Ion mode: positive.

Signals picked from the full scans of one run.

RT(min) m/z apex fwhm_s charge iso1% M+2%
17.23 827.388 1.7e1 3 - - -
17.24 677.649 5.5e1 6 - - -
17.24 961.557 4.7e1 4 - - -
17.24 487.355 4.5e1 8 - - -
17.24 556.562 3.7e1 4 - - -
17.24 737.538 3.4e1 5 - - -
17.24 393.289 2.9e1 9 - - -
17.25 603.544 5.6e1 3 - - -
17.25 702.860 5.1e1 9 - - -
17.25 680.694 4.9e1 9 - - -
17.25 720.712 4.5e1 5 - - -
17.25 744.728 3.6e1 6 - - -
17.25 575.404 3.6e1 7 - - -
17.25 688.436 3.5e1 5 - - -
17.25 518.458 3.5e1 3 - - -
17.25 605.878 2.7e1 3 - - -
17.25 870.755 2.5e1 7 - - -
17.25 724.688 2.4e1 3 - - -
17.25 526.418 2.0e1 4 - - -
17.26 674.652 6.7e1 6 - - -
17.26 525.509 3.7e1 4 - - -
17.26 776.757 1.5e1 5 - - -
17.27 1348.859 6.4e1 4 1 50 -
17.27 1347.879 5.8e1 5 - - -
17.27 510.501 5.8e1 4 - - -
17.27 714.676 5.0e1 4 - - -
17.27 748.527 4.8e1 4 - - -
17.27 401.929 2.6e1 5 - - -
17.28 649.636 4.9e1 3 - - -
17.28 838.818 4.6e1 9 - - -
17.28 681.464 3.3e1 6 - - -
17.28 754.408 3.0e1 6 - - -
17.28 492.446 2.8e1 3 - - -
17.28 591.561 6.1e1 8 - - -
17.28 903.736 5.7e1 5 - - -
17.28 747.515 5.4e1 8 - - -
17.28 718.694 4.8e1 8 - - -
17.28 657.592 4.3e1 6 - - -
17.28 573.496 3.9e1 5 - - -
17.28 559.487 3.5e1 9 - - -
17.28 774.580 2.9e1 3 - - -
17.28 773.762 2.5e1 5 - - -
17.28 497.474 2.2e1 4 - - -
17.29 551.528 5.7e1 4 - - -
17.29 686.654 5.7e1 10 - - -
17.29 338.337 4.9e1 4 - - -
17.29 684.634 4.5e1 4 - - -
17.29 561.506 4.2e1 6 - - -
17.29 571.476 3.6e1 5 - - -
17.29 667.679 3.0e1 4 - - -
17.30 545.470 3.6e1 3 - - -
17.30 504.443 2.4e1 3 - - -
17.30 452.411 1.6e1 6 - - -
17.31 661.631 5.4e1 5 - - -
17.31 641.573 4.6e1 7 - - -
17.31 558.494 4.6e1 21 - - -
17.31 906.808 4.3e1 5 - - -
17.31 802.774 3.9e1 8 - - -
17.31 712.647 3.9e1 4 - - -
17.31 494.458 3.7e1 4 - - -
17.31 469.918 3.7e1 6 - - -
17.32 587.513 4.0e1 4 - - -
17.32 542.564 2.8e1 4 - - -
17.32 853.439 2.7e1 9 - - -
17.32 809.841 2.1e1 3 - - -
17.33 702.859 5.1e1 6 - - -
17.33 575.516 5.1e1 4 - - -
17.33 539.529 5.0e1 15 - - -
17.33 589.529 4.9e1 7 - - -
17.33 537.521 4.9e1 5 - - -
17.33 675.634 4.5e1 6 - - -
17.33 671.615 3.6e1 5 - - -
17.33 530.463 2.4e1 5 - - -
17.34 508.478 5.7e1 5 - - -
17.34 553.537 5.7e1 6 - - -
17.34 597.599 5.2e1 10 - - -
17.34 720.694 4.1e1 3 - - -
17.34 486.501 2.5e1 7 - - -
17.34 466.430 1.9e1 3 - - -
17.34 143.067 1.6e1 8 - - -
17.34 489.349 1.6e1 4 - - -
17.34 186.149 1.5e1 4 - - -
17.34 623.619 6.6e1 15 - - -
17.34 702.851 6.4e1 7 - - -
17.34 510.494 6.2e1 6 - - -
17.34 611.618 5.7e1 17 - - -
17.34 700.652 4.7e1 7 - - -
17.34 726.679 3.1e1 8 - - -
17.35 498.897 6.4e1 12 - - -
17.35 659.608 6.1e1 7 - - -
17.35 684.625 4.2e1 3 - - -
17.35 712.663 3.4e1 2 - - -
17.35 933.516 2.8e1 5 - - -
17.35 519.451 2.1e1 6 - - -
17.36 487.361 4.1e1 2 - - -
17.36 643.591 4.0e1 4 - - -
17.36 469.910 4.0e1 4 - - -
17.36 401.935 2.8e1 9 - - -
17.36 103.953 2.4e1 6 - - -
17.36 793.593 2.0e1 3 - - -
